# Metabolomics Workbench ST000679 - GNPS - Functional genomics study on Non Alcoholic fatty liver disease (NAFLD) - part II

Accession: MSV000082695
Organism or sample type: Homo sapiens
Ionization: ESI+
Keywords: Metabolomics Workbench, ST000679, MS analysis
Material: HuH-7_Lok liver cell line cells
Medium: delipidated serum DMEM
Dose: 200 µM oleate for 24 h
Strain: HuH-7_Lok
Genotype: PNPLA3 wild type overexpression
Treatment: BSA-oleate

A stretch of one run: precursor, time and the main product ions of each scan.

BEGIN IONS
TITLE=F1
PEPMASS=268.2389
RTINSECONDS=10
251.1775 100
143.1494 57
209.1579 51
152.1017 33
167.1488 27
84.0793 21
125.1030 21
185.1597 15
149.0185 15
59.0494 14
END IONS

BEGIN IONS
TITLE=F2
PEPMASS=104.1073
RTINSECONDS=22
104.1049 100
60.0817 41
58.0665 27
59.0744 3
END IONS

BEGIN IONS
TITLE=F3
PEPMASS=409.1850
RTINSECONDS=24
409.1834 100
310.8468 26
114.8936 12
112.8953 7
212.8693 6
136.9395 5
212.9712 4
308.8498 4
296.0663 2
310.9475 2
END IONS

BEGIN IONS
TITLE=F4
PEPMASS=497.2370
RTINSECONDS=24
497.2345 100
316.9195 38
136.9391 32
218.9421 25
234.9165 17
398.9242 14
300.9449 10
332.8923 8
414.9017 3
END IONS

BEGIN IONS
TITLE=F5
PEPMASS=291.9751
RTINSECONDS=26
291.9742 100
193.9945 33
230.9221 11
191.9846 9
210.0121 8
209.9928 3
151.9530 2
210.0561 2
112.8947 2
208.0124 1
END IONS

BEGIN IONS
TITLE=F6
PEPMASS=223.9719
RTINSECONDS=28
223.9707 100
207.1574 73
73.0649 39
131.1057 18
59.0512 6
117.0905 4
205.9651 3
150.0246 3
207.1053 3
189.1410 3
END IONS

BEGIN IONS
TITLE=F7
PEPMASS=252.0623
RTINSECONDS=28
252.0636 100
235.1658 35
119.0485 9
235.0966 8
136.9406 8
101.0603 7
168.1175 5
153.9553 4
179.0990 4
210.1618 3
END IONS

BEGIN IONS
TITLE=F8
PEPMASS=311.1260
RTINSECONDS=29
311.1253 100
209.1166 47
237.1122 39
255.1250 17
293.1769 10
212.9707 5
153.0538 5
114.8923 5
111.0455 4
229.1375 4
END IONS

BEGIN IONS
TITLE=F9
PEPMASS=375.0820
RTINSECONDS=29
375.0822 100
277.0833 61
136.9415 9
292.8808 4
276.9034 4
112.8941 4
277.1220 3
293.1118 3
293.1320 3
315.1921 2
END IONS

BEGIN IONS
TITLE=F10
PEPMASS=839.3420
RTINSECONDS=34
453.1672 100
425.1364 36
839.3412 14
END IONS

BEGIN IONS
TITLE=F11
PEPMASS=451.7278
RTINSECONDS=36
434.3314 100
434.2419 50
434.3592 35
398.3185 25
434.2274 25
434.2537 25
416.2963 24
415.3144 24
333.1444 18
434.3022 15
END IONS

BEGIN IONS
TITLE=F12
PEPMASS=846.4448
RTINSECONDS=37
415.2120 100
432.2388 51
846.4442 23
119.0856 12
281.1390 9
135.0805 4
397.2018 3
295.1174 3
END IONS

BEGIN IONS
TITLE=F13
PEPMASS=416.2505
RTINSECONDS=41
119.0858 100
120.0891 64
135.0803 11
136.0836 7
282.1413 5
133.0641 3
281.1385 3
107.0859 3
398.2041 3
91.0546 2
END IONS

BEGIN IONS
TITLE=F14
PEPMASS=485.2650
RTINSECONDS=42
485.2657 100
71.0620 25
468.3117 1
450.3307 1
468.3545 1
468.3719 1
483.7330 1
283.1792 1
425.2053 1
69.0469 1
END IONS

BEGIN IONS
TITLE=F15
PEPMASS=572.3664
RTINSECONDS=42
158.1645 100
572.3699 33
513.1788 17
371.2263 6
453.1577 5
89.1088 4
528.1956 3
END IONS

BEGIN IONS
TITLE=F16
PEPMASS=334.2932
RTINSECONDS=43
334.2946 100
317.2120 37
242.2479 12
299.2016 8
286.2738 5
253.1936 5
271.2047 5
285.1691 4
316.2857 3
257.1768 3
END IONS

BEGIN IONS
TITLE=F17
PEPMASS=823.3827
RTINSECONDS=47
437.1945 100
823.3793 62
409.1717 20
455.1709 8
453.1683 7
454.1714 3
END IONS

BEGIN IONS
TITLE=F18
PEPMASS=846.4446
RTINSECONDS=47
415.2122 100
432.2391 33
846.4465 21
119.0854 8
281.1382 6
135.0795 2
END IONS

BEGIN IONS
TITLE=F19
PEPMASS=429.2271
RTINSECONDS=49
429.2332 100
369.1829 64
313.1202 53
119.0853 23
133.1002 14
133.0665 6
257.0594 5
83.0505 4
59.0622 4
412.3024 3
END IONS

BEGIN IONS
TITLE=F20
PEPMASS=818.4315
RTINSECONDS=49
387.1932 100
415.2137 49
404.2179 33
432.2382 17
331.1292 11
119.0845 6
801.3913 4
281.1367 4
765.3275 4
403.2405 3
END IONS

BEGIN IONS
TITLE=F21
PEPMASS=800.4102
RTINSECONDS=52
415.2111 100
800.4200 61
369.1840 52
432.2375 29
386.2080 27
313.1229 12
119.0859 9
281.1407 6
783.3787 4
397.2106 3
END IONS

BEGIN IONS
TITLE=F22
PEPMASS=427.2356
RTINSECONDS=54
427.2363 100
59.0628 22
410.3169 3
133.0845 1
283.0981 1
119.0846 1
284.1740 1
133.0665 1
283.1768 1
409.3066 1
END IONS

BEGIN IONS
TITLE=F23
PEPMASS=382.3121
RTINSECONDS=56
382.3117 100
365.2920 82
239.1508 22
177.1136 14
133.0827 12
89.0612 7
347.2579 7
323.1954 6
341.1922 5
239.1731 4
END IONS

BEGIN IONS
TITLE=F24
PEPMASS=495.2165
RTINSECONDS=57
495.2134 100
184.0740 11
435.1670 4
437.1958 4
185.0766 3
477.3297 1
493.6782 1
435.1924 1
421.2254 1
376.8874 1
END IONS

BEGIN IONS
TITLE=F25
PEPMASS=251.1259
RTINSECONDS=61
133.0635 100
149.0231 37
195.1179 17
105.0707 14
233.1774 11
177.0547 11
145.0620 11
233.1904 9
133.1002 8
137.0934 6
END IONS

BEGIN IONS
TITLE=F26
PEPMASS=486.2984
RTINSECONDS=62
486.3006 100
88.1134 26
469.2488 7
469.3776 6
469.3526 5
469.2278 3
469.3022 3
426.0982 3
469.1870 3
484.7645 2
END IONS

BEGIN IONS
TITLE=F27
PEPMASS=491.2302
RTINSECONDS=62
491.2316 100
59.0627 16
456.2462 9
432.2177 7
431.1978 7
386.1774 6
432.2457 3
455.2355 3
431.0808 2
187.1109 2
END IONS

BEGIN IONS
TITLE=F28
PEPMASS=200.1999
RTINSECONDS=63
200.2007 100
98.9753 51
140.0014 11
159.0335 9
158.9968 7
54.9882 4
88.0765 3
71.9520 2
57.0727 2
102.0907 2
END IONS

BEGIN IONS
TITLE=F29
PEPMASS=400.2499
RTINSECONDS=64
400.2509 100
88.1131 91
233.1190 23
133.0663 18
187.1129 7
119.0848 5
383.2657 5
318.1216 4
264.2681 4
344.1422 3
END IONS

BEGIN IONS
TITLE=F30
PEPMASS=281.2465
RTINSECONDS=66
151.0275 100
150.0263 79
149.0220 61
281.2486 21
207.0901 19
206.0884 9
263.2362 6
253.2539 4
205.0824 4
121.0291 4
END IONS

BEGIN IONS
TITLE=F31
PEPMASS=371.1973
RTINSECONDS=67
371.1971 100
59.0621 68
268.2625 6
336.2954 4
185.1314 3
268.9724 3
221.1558 3
353.2649 2
129.0595 2
275.2821 2
END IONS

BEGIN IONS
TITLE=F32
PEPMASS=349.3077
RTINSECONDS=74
349.3033 100
59.0631 37
332.2776 9
71.0621 8
331.9523 5
137.0516 4
332.1793 4
307.9726 4
285.1844 4
195.1092 3
END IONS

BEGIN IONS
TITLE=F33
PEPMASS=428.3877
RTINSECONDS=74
428.3859 100
59.0631 28
411.1742 8
133.0618 5
411.3649 5
383.3253 4
271.1542 4
411.2860 3
397.2054 3
249.1167 2
END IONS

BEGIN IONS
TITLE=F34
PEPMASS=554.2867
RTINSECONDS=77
554.2944 100
413.2671 72
537.4066 5
211.2044 4
131.0879 3
536.2954 2
537.3516 2
135.1144 2
495.1744 2
END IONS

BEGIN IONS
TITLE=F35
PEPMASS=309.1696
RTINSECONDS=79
292.2567 100
151.0971 31
152.1024 23
133.0637 20
89.0598 15
249.1131 12
231.1050 11
90.0642 9
159.1187 6
133.0829 5
END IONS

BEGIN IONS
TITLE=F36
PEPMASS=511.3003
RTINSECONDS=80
339.2892 100
494.2328 10
475.2758 5
493.2856 4
476.2212 4
325.2115 4
233.0701 3
494.3317 3
493.3123 3
59.0608 2
END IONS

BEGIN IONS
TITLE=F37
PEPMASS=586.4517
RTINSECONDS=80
586.4521 100
569.4307 11
415.2517 11
133.0851 3
177.1102 2
89.0603 2
371.2392 1
184.0719 1
551.5110 1
308.2897 1
END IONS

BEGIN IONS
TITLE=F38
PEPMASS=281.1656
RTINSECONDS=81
151.0273 100
150.0264 78
149.0216 53
281.1687 35
207.0898 19
206.0870 7
122.0339 5
205.0925 4
239.1579 4
135.0828 3
END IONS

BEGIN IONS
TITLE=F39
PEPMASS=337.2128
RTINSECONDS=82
59.0629 100
337.2128 72
301.1559 5
201.0423 4
279.0944 4
216.9461 3
254.1545 2
END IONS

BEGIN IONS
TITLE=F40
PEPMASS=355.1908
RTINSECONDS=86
221.1171 100
133.0645 44
273.1815 18
151.0733 14
119.0844 12
338.3171 12
59.0649 11
298.1001 9
338.2357 9
71.0522 9
END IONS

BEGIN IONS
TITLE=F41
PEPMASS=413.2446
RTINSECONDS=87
59.0620 100
395.2857 11
133.0621 11
353.2159 9
377.2834 8
293.1785 7
367.3108 6
279.1381 5
88.1154 5
115.0777 5
END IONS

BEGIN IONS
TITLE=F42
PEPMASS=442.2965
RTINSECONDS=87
397.2093 100
59.0624 92
88.1126 46
119.0845 25
425.3185 20
397.1833 14
135.0797 12
341.2092 9
313.2704 9
133.0629 8
END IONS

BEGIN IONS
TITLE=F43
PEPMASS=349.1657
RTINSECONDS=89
349.1695 100
267.1628 96
289.1537 18
314.2797 13
308.1923 10
296.9216 9
71.0654 6
332.2929 6
149.0220 6
59.0645 5
END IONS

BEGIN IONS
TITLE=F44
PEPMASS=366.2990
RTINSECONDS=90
88.1132 100
348.2892 24
349.2966 17
331.2632 11
195.1232 7
88.0772 4
279.0897 3
END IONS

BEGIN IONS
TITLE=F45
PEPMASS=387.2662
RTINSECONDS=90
387.2672 100
267.1604 44
284.2487 25
327.1860 13
327.0804 8
329.3242 6
370.2521 5
226.2530 4
370.3314 4
173.1267 4
END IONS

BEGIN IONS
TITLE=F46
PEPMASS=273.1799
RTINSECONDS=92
273.1773 100
256.2290 53
185.1313 11
256.2665 7
172.0982 5
256.1518 4
59.0626 4
231.1391 4
163.1125 3
58.0733 3
END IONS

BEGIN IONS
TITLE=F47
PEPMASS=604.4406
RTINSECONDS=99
604.4429 100
546.3561 30
587.4152 12
184.0714 7
544.3392 5
519.3247 3
417.2508 3
326.2657 3
441.3216 2
133.0848 2
END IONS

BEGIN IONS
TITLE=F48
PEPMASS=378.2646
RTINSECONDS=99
100.1107 100
277.1994 70
310.1786 67
160.1170 40
159.1135 28
295.2168 26
361.1805 18
59.0648 17
257.9604 15
343.2425 13
END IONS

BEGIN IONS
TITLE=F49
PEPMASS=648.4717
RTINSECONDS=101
648.4620 100
184.0729 13
631.4505 7
604.3563 2
507.3809 2
177.1107 2
133.0883 2
491.2999 2
305.2465 1
507.3401 1
END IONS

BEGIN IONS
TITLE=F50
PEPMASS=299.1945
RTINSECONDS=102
299.1979 100
187.0000 21
130.9389 14
243.0607 7
153.0114 3
243.0704 3
59.0587 3
149.0292 3
263.2331 3
156.1117 3
END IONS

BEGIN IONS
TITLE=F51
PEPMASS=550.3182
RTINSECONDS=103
533.2934 100
184.0735 32
119.0857 31
413.2021 17
237.1640 16
309.1309 12
279.1196 7
399.2056 6
133.0645 5
235.1486 5
END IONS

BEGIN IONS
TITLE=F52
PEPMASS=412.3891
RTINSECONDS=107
412.3927 100
59.0622 35
293.1742 16
395.2660 5
352.2251 5
394.2764 4
394.3101 4
377.3441 4
377.2700 4
371.2711 4
END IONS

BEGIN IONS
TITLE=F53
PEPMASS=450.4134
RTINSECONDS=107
450.4124 100
88.1121 53
433.2519 16
59.0620 8
433.2659 7
415.3357 5
433.1550 5
157.0216 5
308.1605 5
433.2067 5
END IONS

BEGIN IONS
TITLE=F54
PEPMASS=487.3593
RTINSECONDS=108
487.3610 100
353.1294 9
219.0531 8
426.2725 2
383.1781 2
444.2877 2
157.0610 2
333.1829 2
470.3577 2
470.3343 1
END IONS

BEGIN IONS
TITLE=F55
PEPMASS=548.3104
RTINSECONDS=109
548.3093 100
184.0725 18
489.2387 13
530.3618 2
162.9545 2
119.0827 1
414.2116 1
414.1907 1
279.1200 1
531.1912 1
END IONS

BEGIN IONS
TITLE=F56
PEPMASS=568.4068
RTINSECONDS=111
510.3556 100
568.4094 17
184.0714 16
492.3500 5
END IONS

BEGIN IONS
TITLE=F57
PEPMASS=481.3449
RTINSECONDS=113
340.2936 100
463.2982 52
339.2879 14
309.2968 8
420.2586 7
266.2569 3
155.0087 2
308.3004 2
END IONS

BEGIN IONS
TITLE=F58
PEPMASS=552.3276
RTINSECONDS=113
552.3268 100
88.1130 16
476.2296 7
411.3044 6
535.2927 3
367.3206 3
494.2387 2
331.1484 2
494.3219 2
272.2487 2
END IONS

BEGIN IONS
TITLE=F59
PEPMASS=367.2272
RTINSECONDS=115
88.1141 100
89.1160 24
293.1832 10
322.3110 10
279.1544 9
280.0956 4
280.1729 4
284.1233 4
349.2521 3
280.1127 3
END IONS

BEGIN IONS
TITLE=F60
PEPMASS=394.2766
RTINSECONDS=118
394.2739 100
377.3292 76
195.1275 26
311.1993 19
89.0656 16
113.1329 14
352.2169 10
149.0236 9
264.1848 9
122.0243 8
END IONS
